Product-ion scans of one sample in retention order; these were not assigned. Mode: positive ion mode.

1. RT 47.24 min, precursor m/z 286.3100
peak_mz | int
----- | -----
57.069 | 100
58.009 | 23
69.019 | 14
70.947 | 33
81.074 | 13
83.001 | 27
85.022 | 34
88.026 | 36
89.104 | 11
95.044 | 12
97.089 | 23
111.028 | 25
123.064 | 19
125.146 | 23
135.081 | 26
147.997 | 11
153.132 | 19
162.997 | 12
180.057 | 11
201.915 | 11
226.283 | 11
244.061 | 22
254.206 | 16
258.075 | 13
268.107 | 20
269.049 | 21
270.062 | 29
271.984 | 12

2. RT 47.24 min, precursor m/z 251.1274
peak_mz | int
----- | -----
56.944 | 12
58.978 | 100
66.921 | 1
68.963 | 2
83.089 | 2
93.007 | 1
95.046 | 9
97.063 | 3
98.957 | 20
105.033 | 2
109.066 | 3
117.101 | 2
120.083 | 7
121.159 | 3
144.937 | 2
148.976 | 26
151.976 | 2
152.898 | 6
161.123 | 1
174.942 | 2
176.999 | 3
191.231 | 3
195.132 | 4
209.075 | 1
211.010 | 1
215.038 | 4
228.933 | 1
233.156 | 6

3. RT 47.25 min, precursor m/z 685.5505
peak_mz | int
----- | -----
70.911 | 3
102.074 | 2
107.107 | 2
149.120 | 5
169.169 | 3
184.149 | 5
225.273 | 5
225.879 | 4
238.994 | 9
240.115 | 3
272.269 | 4
284.125 | 4
295.076 | 2
298.964 | 5
300.111 | 4
341.963 | 3
355.193 | 8
356.186 | 4
358.958 | 8
359.934 | 17
385.221 | 2
420.076 | 7
429.135 | 7
430.133 | 12
463.062 | 2
547.434 | 3
570.660 | 100
643.659 | 3

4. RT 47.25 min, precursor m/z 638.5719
peak_mz | int
----- | -----
132.987 | 7
289.774 | 9
339.053 | 11
339.372 | 100
388.947 | 9
400.890 | 9
401.745 | 8
403.241 | 8
430.273 | 9
430.878 | 22
444.856 | 20
445.268 | 9
445.825 | 15
456.713 | 10
472.940 | 19
486.809 | 13
487.805 | 9
498.859 | 11
501.943 | 21
514.882 | 20
526.551 | 19
527.802 | 10
540.801 | 24
581.206 | 10
582.136 | 7
582.488 | 12
603.515 | 46
621.937 | 10

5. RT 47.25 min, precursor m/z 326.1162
peak_mz | int
----- | -----
56.935 | 19
57.938 | 5
58.940 | 79
69.034 | 5
71.063 | 9
72.067 | 3
85.044 | 10
88.992 | 11
95.088 | 5
116.946 | 6
120.943 | 9
141.916 | 3
145.982 | 4
147.012 | 4
148.958 | 3
165.034 | 7
170.139 | 3
174.999 | 8
177.215 | 3
183.180 | 24
193.092 | 5
206.151 | 3
213.190 | 4
238.173 | 7
241.998 | 100
263.136 | 3
283.795 | 6
308.049 | 7

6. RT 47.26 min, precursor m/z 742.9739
peak_mz | int
----- | -----
184.118 | 22
299.091 | 9
355.940 | 7
356.940 | 6
383.863 | 16
398.751 | 12
411.052 | 8
425.864 | 11
426.714 | 32
454.016 | 42
469.129 | 9
469.670 | 8
483.120 | 7
495.821 | 62
509.716 | 10
510.809 | 84
523.793 | 11
524.960 | 15
537.067 | 9
538.015 | 100
551.223 | 8
570.388 | 8
577.804 | 15
619.104 | 8
619.665 | 29
620.021 | 46
655.301 | 7
700.928 | 9

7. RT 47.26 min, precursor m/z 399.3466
peak_mz | int
----- | -----
55.085 | 15
56.979 | 55
57.942 | 12
71.024 | 43
83.007 | 15
85.121 | 24
101.085 | 36
108.997 | 12
111.077 | 44
112.143 | 12
123.139 | 16
129.042 | 43
142.989 | 15
146.882 | 13
164.978 | 22
198.996 | 14
221.228 | 26
231.277 | 18
239.119 | 30
249.169 | 83
267.257 | 79
277.234 | 61
295.198 | 31
356.255 | 17
357.014 | 20
358.963 | 25
372.244 | 14
372.734 | 100

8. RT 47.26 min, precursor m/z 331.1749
peak_mz | int
----- | -----
70.974 | 7
72.900 | 7
84.975 | 6
88.042 | 3
90.955 | 9
92.082 | 4
95.023 | 4
96.954 | 3
98.961 | 100
101.051 | 2
107.078 | 3
107.955 | 8
111.092 | 3
117.043 | 7
119.030 | 3
122.948 | 3
147.096 | 4
148.971 | 8
149.941 | 3
171.059 | 4
175.136 | 7
176.961 | 6
201.041 | 2
228.975 | 5
241.087 | 3
241.967 | 3
270.929 | 2
312.992 | 6

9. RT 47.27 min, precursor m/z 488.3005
peak_mz | int
----- | -----
60.045 | 16
73.940 | 100
119.110 | 45
122.952 | 6
127.085 | 11
135.003 | 7
155.984 | 6
157.813 | 3
159.021 | 10
162.903 | 3
184.117 | 4
185.128 | 5
200.821 | 5
203.183 | 4
242.936 | 9
245.262 | 4
293.115 | 3
316.108 | 6
317.384 | 5
318.126 | 4
327.315 | 39
347.132 | 15
360.075 | 4
372.344 | 3
375.224 | 3
411.280 | 7
415.137 | 11
434.899 | 5

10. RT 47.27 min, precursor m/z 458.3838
peak_mz | int
----- | -----
56.966 | 14
70.887 | 9
85.012 | 7
89.093 | 8
101.872 | 7
109.087 | 32
127.157 | 100
153.095 | 20
156.951 | 6
180.989 | 62
184.873 | 21
199.066 | 20
201.943 | 17
203.109 | 61
206.203 | 7
230.913 | 6
284.281 | 7
308.156 | 35
315.102 | 9
338.360 | 11
344.171 | 8
357.112 | 7
359.018 | 7
385.138 | 7
398.731 | 7
402.363 | 7
423.223 | 7
441.013 | 7

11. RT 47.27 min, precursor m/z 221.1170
peak_mz | int
----- | -----
54.947 | 2
56.975 | 5
57.962 | 3
68.995 | 2
73.025 | 100
74.008 | 69
74.909 | 5
86.910 | 10
87.993 | 9
91.050 | 93
92.097 | 58
93.975 | 2
96.046 | 3
120.159 | 3
134.051 | 3
134.887 | 2
136.958 | 2
138.112 | 8
150.013 | 4
161.805 | 3
162.207 | 5
165.965 | 7
176.125 | 3
179.780 | 3
180.091 | 6
194.042 | 6
204.058 | 4
208.051 | 3

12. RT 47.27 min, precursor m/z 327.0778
peak_mz | int
----- | -----
54.938 | 2
56.942 | 3
73.083 | 7
74.057 | 2
83.021 | 4
85.974 | 2
88.018 | 3
88.964 | 2
90.006 | 3
91.044 | 8
99.025 | 17
102.098 | 6
114.034 | 2
154.000 | 7
172.072 | 2
175.817 | 4
221.057 | 76
223.030 | 2
225.019 | 33
226.952 | 3
228.957 | 3
232.897 | 2
233.970 | 5
239.001 | 100
243.998 | 3
246.272 | 2
285.849 | 2
310.288 | 2

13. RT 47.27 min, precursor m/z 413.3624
peak_mz | int
----- | -----
56.984 | 18
58.951 | 9
70.962 | 17
74.054 | 11
83.077 | 8
84.999 | 27
86.882 | 6
88.089 | 13
95.038 | 5
97.066 | 8
101.053 | 10
102.043 | 100
110.941 | 17
115.091 | 4
129.120 | 32
139.058 | 8
149.189 | 7
150.910 | 4
189.110 | 6
191.115 | 6
266.775 | 4
267.189 | 8
277.283 | 4
353.167 | 5
354.695 | 6
357.775 | 43
371.650 | 5
395.423 | 9

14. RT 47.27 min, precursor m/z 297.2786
peak_mz | int
----- | -----
54.926 | 28
56.960 | 25
67.018 | 3
68.986 | 14
71.081 | 13
73.040 | 32
74.957 | 8
81.037 | 19
83.093 | 7
85.002 | 9
92.998 | 8
94.984 | 7
97.072 | 10
99.103 | 4
106.990 | 3
109.146 | 3
111.083 | 7
121.068 | 4
123.056 | 5
139.156 | 5
153.076 | 4
225.016 | 47
226.037 | 16
227.005 | 100
229.058 | 14
279.116 | 6
280.925 | 13
282.929 | 15

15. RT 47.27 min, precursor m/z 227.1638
peak_mz | int
----- | -----
55.034 | 100
55.949 | 1
56.925 | 2
69.020 | 2
72.986 | 18
81.043 | 2
83.052 | 44
95.105 | 2
96.991 | 2
100.064 | 3
107.004 | 2
108.099 | 1
109.141 | 2
120.008 | 1
121.025 | 2
209.017 | 2

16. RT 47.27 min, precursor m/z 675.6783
peak_mz | int
----- | -----
95.070 | 9
109.103 | 6
135.139 | 12
147.134 | 15
149.010 | 13
161.148 | 10
175.142 | 7
184.014 | 26
243.182 | 8
355.658 | 19
369.360 | 100
370.184 | 7
382.750 | 11
383.798 | 52
398.876 | 12
399.732 | 9
425.656 | 22
426.046 | 22
440.490 | 9
440.903 | 14
441.851 | 6
467.908 | 46
482.796 | 19
509.871 | 43
524.921 | 31
551.937 | 62
556.957 | 7
584.152 | 14

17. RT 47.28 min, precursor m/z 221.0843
peak_mz | int
----- | -----
44.901 | 2
54.969 | 2
56.959 | 4
69.029 | 3
72.930 | 23
73.923 | 3
75.040 | 8
89.007 | 4
91.030 | 23
91.970 | 4
93.114 | 12
95.033 | 4
97.043 | 2
98.984 | 2
105.007 | 1
109.125 | 5
110.993 | 3
121.067 | 3
135.106 | 4
136.988 | 2
139.054 | 4
149.097 | 100
152.942 | 1
163.175 | 2
166.954 | 2
176.998 | 5
181.176 | 2
208.969 | 10

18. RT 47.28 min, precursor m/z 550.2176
peak_mz | int
----- | -----
148.998 | 4
221.185 | 3
222.101 | 4
223.116 | 3
224.042 | 3
225.014 | 2
226.027 | 4
227.057 | 3
239.135 | 5
239.879 | 6
240.950 | 6
242.070 | 3
296.213 | 2
297.118 | 2
298.114 | 3
298.932 | 2
302.032 | 3
370.017 | 2
370.988 | 2
372.160 | 4
384.711 | 100
398.741 | 2
425.750 | 3
426.821 | 68
440.959 | 2
467.869 | 2
468.945 | 37
510.888 | 15

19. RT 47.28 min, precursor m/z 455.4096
peak_mz | int
----- | -----
56.905 | 19
68.946 | 7
71.041 | 12
95.083 | 10
96.961 | 7
101.029 | 8
102.136 | 21
103.121 | 10
111.149 | 7
123.061 | 7
124.928 | 6
135.052 | 7
149.131 | 22
167.060 | 21
213.101 | 8
217.146 | 7
231.135 | 100
241.214 | 9
278.892 | 7
355.243 | 13
355.733 | 8
356.125 | 7
357.971 | 6
371.797 | 11
385.874 | 14
399.404 | 6
401.311 | 8
438.323 | 8

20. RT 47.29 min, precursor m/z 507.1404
peak_mz | int
----- | -----
56.907 | 7
59.924 | 7
88.057 | 18
89.083 | 14
104.047 | 9
123.017 | 100
124.052 | 12
216.239 | 6
225.002 | 10
251.978 | 6
270.281 | 8
271.950 | 6
273.119 | 9
337.876 | 8
350.876 | 6
353.975 | 11
367.393 | 10
367.801 | 11
381.904 | 93
382.340 | 8
395.686 | 13
410.257 | 9
412.207 | 7
423.826 | 29
440.661 | 5
449.815 | 6
465.952 | 13
481.916 | 12

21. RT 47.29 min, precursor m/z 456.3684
peak_mz | int
----- | -----
74.065 | 100
85.049 | 26
88.075 | 26
89.006 | 12
95.045 | 12
97.089 | 16
109.098 | 11
121.007 | 10
133.029 | 14
175.124 | 18
202.228 | 9
218.273 | 9
231.185 | 34
232.286 | 13
233.140 | 14
239.236 | 12
243.236 | 19
306.149 | 17
323.343 | 10
338.183 | 11
356.931 | 18
371.789 | 19
385.160 | 21
396.362 | 14
414.310 | 10
421.322 | 11
421.796 | 13
438.426 | 18

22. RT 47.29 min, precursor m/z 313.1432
peak_mz | int
----- | -----
57.037 | 33
69.080 | 20
71.027 | 37
78.968 | 8
81.018 | 40
82.109 | 10
88.096 | 9
91.060 | 72
92.000 | 34
93.008 | 19
95.132 | 9
97.124 | 25
98.995 | 7
111.055 | 11
121.066 | 57
139.147 | 100
148.950 | 60
149.889 | 20
150.942 | 18
156.958 | 9
159.039 | 9
172.927 | 10
185.087 | 29
187.133 | 7
203.125 | 85
224.998 | 21
226.111 | 52
227.007 | 27

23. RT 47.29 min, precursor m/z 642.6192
peak_mz | int
----- | -----
85.065 | 5
121.041 | 7
135.171 | 6
147.007 | 10
155.948 | 5
177.910 | 4
184.116 | 9
189.005 | 7
215.222 | 4
215.886 | 5
243.034 | 4
249.196 | 5
259.303 | 10
298.303 | 3
369.268 | 100
397.254 | 5
426.940 | 4
433.150 | 5
486.732 | 6
501.595 | 4
510.666 | 6
511.026 | 3
517.009 | 4
522.266 | 5
536.817 | 5
564.180 | 4
582.328 | 4
607.647 | 11

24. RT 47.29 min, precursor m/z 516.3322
peak_mz | int
----- | -----
71.088 | 27
72.950 | 29
85.098 | 11
103.037 | 76
118.986 | 27
120.080 | 15
148.841 | 14
155.019 | 12
161.160 | 9
201.950 | 16
221.057 | 45
224.892 | 100
226.928 | 19
239.091 | 67
283.975 | 16
284.975 | 13
286.159 | 13
299.365 | 16
328.398 | 13
355.163 | 27
356.278 | 16
385.163 | 12
404.083 | 15
412.486 | 13
414.706 | 11
416.257 | 16
428.997 | 13
499.226 | 11

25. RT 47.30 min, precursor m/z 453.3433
peak_mz | int
----- | -----
56.939 | 4
68.961 | 4
71.092 | 4
87.071 | 4
88.085 | 5
89.102 | 9
99.994 | 7
102.120 | 39
121.127 | 5
129.038 | 6
182.004 | 9
209.161 | 9
210.143 | 14
226.040 | 10
276.753 | 5
306.962 | 4
322.223 | 7
326.272 | 7
336.299 | 15
336.713 | 4
389.806 | 7
393.166 | 5
407.014 | 6
411.186 | 8
417.188 | 4
420.959 | 4
435.320 | 100
436.309 | 9

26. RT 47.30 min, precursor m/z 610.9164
peak_mz | int
----- | -----
73.009 | 8
149.050 | 7
166.898 | 6
221.042 | 15
238.966 | 6
239.992 | 13
285.003 | 12
286.115 | 17
299.139 | 17
299.723 | 7
300.047 | 8
346.114 | 6
354.997 | 58
356.079 | 100
357.006 | 8
384.869 | 7
399.698 | 5
415.894 | 8
418.986 | 8
420.803 | 8
426.726 | 14
468.698 | 8
469.062 | 6
472.950 | 7
483.790 | 5
510.971 | 26
515.096 | 11
542.898 | 7

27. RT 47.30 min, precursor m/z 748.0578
peak_mz | int
----- | -----
88.049 | 100
89.103 | 6
133.012 | 5
176.881 | 6
183.996 | 7
284.921 | 5
299.143 | 6
385.360 | 6
399.056 | 7
406.256 | 9
416.768 | 6
429.900 | 7
454.154 | 8
455.845 | 6
457.902 | 8
458.811 | 7
468.873 | 5
499.888 | 9
509.765 | 5
523.609 | 8
542.789 | 6
553.052 | 6
555.740 | 7
575.718 | 5
624.757 | 24
640.861 | 11
676.363 | 4
706.003 | 5

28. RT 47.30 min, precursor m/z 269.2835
peak_mz | int
----- | -----
54.994 | 31
57.052 | 11
69.018 | 4
71.034 | 3
81.098 | 4
83.015 | 5
85.046 | 4
88.042 | 1
95.100 | 3
97.106 | 3
99.080 | 100
105.031 | 1
109.075 | 2
111.087 | 2
121.038 | 2
125.028 | 1
134.998 | 1
137.170 | 1
141.915 | 1
185.212 | 1
195.228 | 2
209.133 | 1
212.909 | 2
213.228 | 1

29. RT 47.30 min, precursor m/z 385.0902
peak_mz | int
----- | -----
72.953 | 15
73.979 | 1
81.037 | 1
91.052 | 17
98.981 | 15
102.002 | 1
123.021 | 2
149.011 | 20
159.829 | 1
166.990 | 19
202.011 | 1
221.040 | 39
222.984 | 1
225.077 | 96
227.042 | 18
238.963 | 45
281.123 | 5
283.021 | 2
295.107 | 15
299.010 | 26
313.110 | 5
356.037 | 2
356.769 | 100
357.738 | 1
358.830 | 2
367.137 | 1

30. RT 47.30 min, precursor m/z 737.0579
peak_mz | int
----- | -----
88.124 | 22
102.121 | 100
372.390 | 8
384.761 | 46
399.894 | 12
400.817 | 9
426.259 | 9
426.660 | 24
427.023 | 7
441.909 | 11
453.801 | 11
468.966 | 23
483.874 | 7
496.063 | 10
497.774 | 7
500.141 | 7
510.763 | 16
511.127 | 12
511.947 | 15
514.488 | 8
525.877 | 47
552.771 | 23
553.096 | 42
553.772 | 11
584.761 | 16
619.998 | 25
658.850 | 57
695.214 | 14

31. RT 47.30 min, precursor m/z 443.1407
peak_mz | int
----- | -----
57.014 | 7
71.066 | 12
81.080 | 1
120.983 | 5
139.123 | 14
149.001 | 3
157.089 | 2
167.057 | 2
185.076 | 25
203.105 | 100
203.909 | 2
221.075 | 1
222.137 | 1
239.084 | 3
240.060 | 2
315.254 | 3
373.738 | 2

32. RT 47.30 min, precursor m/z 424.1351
peak_mz | int
----- | -----
56.925 | 9
81.040 | 3
89.119 | 14
99.071 | 100
101.039 | 5
102.093 | 17
102.965 | 5
105.048 | 9
132.870 | 3
138.158 | 4
151.066 | 3
157.099 | 5
177.123 | 5
209.987 | 3
234.943 | 4
239.242 | 6
261.954 | 4
312.012 | 6
322.083 | 4
347.834 | 6
352.048 | 13
353.776 | 47
354.262 | 4
355.251 | 9
355.869 | 12
357.866 | 3
381.865 | 13
406.245 | 5

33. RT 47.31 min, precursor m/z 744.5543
peak_mz | int
----- | -----
81.113 | 5
102.097 | 6
184.118 | 100
201.840 | 3
355.133 | 4
385.844 | 4
401.768 | 5
412.670 | 3
413.492 | 4
427.884 | 7
429.292 | 4
440.373 | 4
442.759 | 5
443.527 | 3
454.969 | 9
455.804 | 6
470.992 | 4
498.314 | 4
511.773 | 9
512.876 | 14
537.580 | 3
539.744 | 33
540.672 | 6
603.352 | 6
603.754 | 19
621.878 | 18
709.675 | 4
744.546 | 8

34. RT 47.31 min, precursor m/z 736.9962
peak_mz | int
----- | -----
74.026 | 24
88.076 | 18
102.139 | 100
103.076 | 5
185.054 | 4
413.861 | 3
425.703 | 7
443.215 | 4
467.868 | 8
468.791 | 5
481.881 | 4
483.766 | 8
508.915 | 4
509.937 | 9
511.002 | 4
512.744 | 6
524.999 | 5
525.827 | 6
539.007 | 5
540.835 | 4
544.859 | 9
551.967 | 25
584.037 | 4
598.840 | 4
616.043 | 4
620.660 | 7
657.960 | 17
717.665 | 8

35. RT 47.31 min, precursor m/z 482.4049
peak_mz | int
----- | -----
71.019 | 42
80.982 | 16
87.930 | 29
89.037 | 98
100.002 | 48
101.076 | 15
111.141 | 29
124.866 | 16
133.138 | 100
142.009 | 29
142.958 | 20
176.974 | 19
227.209 | 20
261.985 | 16
276.064 | 18
283.165 | 63
341.256 | 23
354.307 | 25
354.673 | 18
355.096 | 27
369.965 | 19
370.939 | 22
374.947 | 15
393.661 | 17
398.955 | 49
421.373 | 15
422.300 | 35
465.273 | 17

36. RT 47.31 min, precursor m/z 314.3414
peak_mz | int
----- | -----
54.913 | 45
57.025 | 7
68.993 | 2
74.034 | 1
79.038 | 2
81.028 | 27
83.099 | 2
85.062 | 3
88.071 | 3
91.015 | 100
92.036 | 59
97.104 | 3
99.102 | 8
100.017 | 1
122.963 | 1
124.998 | 1
148.948 | 42
149.914 | 30
153.109 | 2
184.049 | 1
223.015 | 2
224.053 | 2
224.759 | 2
225.155 | 54
226.027 | 7
228.039 | 3
240.888 | 2
242.039 | 1

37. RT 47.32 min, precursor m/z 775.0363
peak_mz | int
----- | -----
102.117 | 6
184.115 | 10
239.077 | 6
314.313 | 100
314.671 | 17
383.800 | 21
398.915 | 6
424.726 | 10
425.788 | 26
440.734 | 13
467.863 | 32
481.823 | 7
482.816 | 21
508.827 | 6
509.950 | 51
513.769 | 35
522.737 | 6
525.708 | 6
526.100 | 6
540.869 | 8
541.853 | 42
551.948 | 16
563.917 | 7
577.841 | 35
590.848 | 8
591.182 | 8
604.914 | 29
715.107 | 36

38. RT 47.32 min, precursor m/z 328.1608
peak_mz | int
----- | -----
70.966 | 4
73.072 | 8
85.091 | 5
88.057 | 5
91.050 | 9
95.036 | 4
97.104 | 3
99.002 | 19
109.060 | 3
110.987 | 4
122.985 | 3
148.922 | 3
153.092 | 3
154.133 | 4
172.158 | 4
175.213 | 4
180.995 | 4
221.080 | 99
225.053 | 29
226.916 | 12
228.093 | 3
233.151 | 6
233.991 | 11
239.112 | 100
251.779 | 3
252.088 | 5
275.215 | 3
286.145 | 3

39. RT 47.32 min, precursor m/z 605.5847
peak_mz | int
----- | -----
66.918 | 8
68.999 | 21
70.994 | 17
81.043 | 35
83.080 | 27
84.084 | 7
95.032 | 45
97.071 | 39
109.119 | 30
111.082 | 8
121.010 | 13
123.094 | 15
135.061 | 12
137.051 | 5
149.031 | 6
155.026 | 5
249.212 | 5
264.220 | 7
299.260 | 100
346.397 | 77
346.817 | 5
415.674 | 6
457.699 | 5
492.832 | 7
564.193 | 8
570.482 | 68
570.988 | 15
587.604 | 11

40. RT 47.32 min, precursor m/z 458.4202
peak_mz | int
----- | -----
57.031 | 12
71.083 | 17
74.034 | 20
86.992 | 11
102.137 | 47
103.101 | 8
109.084 | 17
120.888 | 11
123.097 | 7
127.027 | 100
133.021 | 8
152.958 | 16
158.907 | 8
165.049 | 9
177.177 | 9
181.063 | 63
185.235 | 13
194.192 | 10
199.171 | 33
202.136 | 32
203.215 | 64
297.149 | 9
308.219 | 81
315.032 | 15
354.063 | 10
356.687 | 8
359.063 | 10
401.797 | 11

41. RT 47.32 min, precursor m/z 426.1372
peak_mz | int
----- | -----
56.995 | 2
58.945 | 4
88.014 | 3
100.071 | 3
101.009 | 18
102.103 | 5
117.001 | 2
131.026 | 2
142.030 | 2
170.005 | 2
202.092 | 2
203.227 | 4
228.931 | 100
231.010 | 6
271.015 | 87
289.039 | 7
304.358 | 2
317.764 | 2
349.004 | 29
351.065 | 2
355.742 | 97
357.668 | 6
369.443 | 2
369.816 | 6
370.804 | 2
383.778 | 29
401.818 | 2
409.084 | 3

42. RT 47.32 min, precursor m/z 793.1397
peak_mz | int
----- | -----
86.040 | 28
90.951 | 29
95.072 | 78
122.897 | 21
184.054 | 42
185.013 | 21
314.169 | 27
315.139 | 27
316.180 | 30
366.856 | 58
384.728 | 26
447.704 | 25
456.058 | 30
467.704 | 23
483.409 | 36
496.717 | 29
510.921 | 40
534.959 | 20
549.863 | 100
570.704 | 28
581.982 | 24
583.697 | 22
627.960 | 43
639.213 | 83
644.117 | 22
660.270 | 31
672.184 | 25
715.042 | 28

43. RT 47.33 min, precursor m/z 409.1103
peak_mz | int
----- | -----
68.974 | 2
70.970 | 2
80.954 | 2
83.079 | 6
95.096 | 2
101.088 | 6
102.111 | 3
111.142 | 2
123.107 | 2
126.000 | 2
186.911 | 3
228.977 | 100
230.894 | 6
246.865 | 5
247.197 | 4
249.016 | 2
251.169 | 2
270.724 | 5
271.042 | 30
285.124 | 3
288.929 | 7
313.111 | 2
352.807 | 5
355.226 | 3
357.140 | 4
373.233 | 2
380.285 | 3
391.383 | 3

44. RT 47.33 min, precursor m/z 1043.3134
peak_mz | int
----- | -----
356.925 | 16
382.659 | 7
383.979 | 14
384.966 | 34
399.965 | 16
426.806 | 71
441.979 | 8
468.857 | 63
483.129 | 10
483.900 | 17
500.851 | 7
503.016 | 16
508.904 | 15
510.904 | 64
511.361 | 11
520.960 | 9
522.791 | 12
525.820 | 50
526.950 | 8
532.843 | 7
541.793 | 8
550.997 | 7
552.933 | 100
553.538 | 16
557.961 | 11
558.717 | 8
584.967 | 17
698.980 | 20

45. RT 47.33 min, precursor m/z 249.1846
peak_mz | int
----- | -----
54.924 | 20
56.995 | 100
67.994 | 15
68.985 | 14
78.919 | 22
81.038 | 47
87.005 | 12
88.114 | 52
94.987 | 22
96.921 | 13
98.970 | 28
101.041 | 73
109.960 | 14
117.053 | 15
118.973 | 44
124.062 | 23
148.055 | 14
149.924 | 15
160.151 | 15
161.106 | 26
161.978 | 25
162.857 | 25
175.987 | 14
190.034 | 14
204.249 | 35
208.077 | 21
222.217 | 30
232.114 | 94

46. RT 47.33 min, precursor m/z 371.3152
peak_mz | int
----- | -----
56.944 | 19
72.941 | 76
74.017 | 17
75.030 | 23
91.062 | 100
91.980 | 18
93.054 | 21
100.934 | 12
102.040 | 13
110.980 | 20
129.050 | 33
130.089 | 10
146.984 | 17
149.015 | 13
151.042 | 11
175.196 | 10
187.088 | 22
270.905 | 23
284.722 | 14
285.172 | 31
286.059 | 20
286.884 | 78
287.228 | 42
300.989 | 21
355.104 | 24
357.072 | 62
359.380 | 12
359.886 | 24

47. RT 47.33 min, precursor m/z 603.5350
peak_mz | int
----- | -----
66.915 | 13
69.022 | 12
71.048 | 5
81.110 | 16
83.027 | 12
85.001 | 5
93.108 | 2
95.099 | 19
97.092 | 11
99.019 | 3
101.995 | 4
109.085 | 12
121.031 | 7
123.050 | 6
135.169 | 12
137.060 | 2
149.122 | 4
151.130 | 3
247.262 | 3
265.306 | 13
400.920 | 3
427.692 | 3
442.693 | 2
455.738 | 4
497.800 | 3
512.858 | 2
539.877 | 4
603.528 | 100

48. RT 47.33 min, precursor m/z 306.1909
peak_mz | int
----- | -----
54.989 | 9
56.925 | 7
69.033 | 4
73.000 | 9
88.056 | 36
95.056 | 2
98.061 | 2
99.128 | 100
113.032 | 7
118.068 | 2
121.031 | 4
137.119 | 3
143.015 | 3
150.930 | 3
162.920 | 3
165.177 | 4
166.138 | 2
169.107 | 3
176.861 | 2
227.216 | 3
228.028 | 3
232.083 | 3
245.927 | 6
259.872 | 3
271.115 | 7
278.162 | 3
288.272 | 6
289.050 | 3

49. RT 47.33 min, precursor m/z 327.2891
peak_mz | int
----- | -----
56.930 | 12
66.983 | 7
85.071 | 5
88.104 | 7
89.005 | 3
95.089 | 9
98.987 | 100
104.955 | 4
113.002 | 4
127.046 | 3
148.933 | 3
151.888 | 3
153.012 | 18
159.034 | 2
171.069 | 4
175.029 | 13
183.064 | 2
214.937 | 6
228.007 | 7
228.927 | 4
231.109 | 2
233.044 | 28
242.123 | 2
243.028 | 4
251.096 | 16
267.100 | 3
285.093 | 4
309.104 | 6

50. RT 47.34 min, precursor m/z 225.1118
peak_mz | int
----- | -----
54.926 | 100
56.960 | 10
67.052 | 2
68.907 | 9
70.999 | 3
72.975 | 2
79.114 | 13
83.027 | 3
95.022 | 9
97.119 | 4
99.063 | 6
102.068 | 6
105.010 | 99
107.015 | 2
109.130 | 5
111.083 | 2
119.088 | 3
122.948 | 3
137.174 | 4
146.999 | 16
151.111 | 2
165.076 | 4
169.065 | 2
179.139 | 2
197.227 | 3
207.080 | 2
208.951 | 6
210.996 | 2

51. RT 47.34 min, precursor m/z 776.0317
peak_mz | int
----- | -----
314.358 | 8
315.336 | 26
356.936 | 12
384.882 | 16
399.838 | 8
400.760 | 14
426.780 | 42
441.845 | 17
442.914 | 7
468.829 | 45
479.927 | 7
483.845 | 19
484.796 | 16
496.031 | 8
510.896 | 100
514.799 | 47
515.784 | 9
526.785 | 7
541.845 | 11
542.791 | 60
552.875 | 17
564.141 | 10
564.825 | 9
578.939 | 42
591.999 | 22
592.760 | 7
606.032 | 37
715.996 | 55

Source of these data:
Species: Homo sapiens
Mass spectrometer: Orbitrap Eclipse
Sample: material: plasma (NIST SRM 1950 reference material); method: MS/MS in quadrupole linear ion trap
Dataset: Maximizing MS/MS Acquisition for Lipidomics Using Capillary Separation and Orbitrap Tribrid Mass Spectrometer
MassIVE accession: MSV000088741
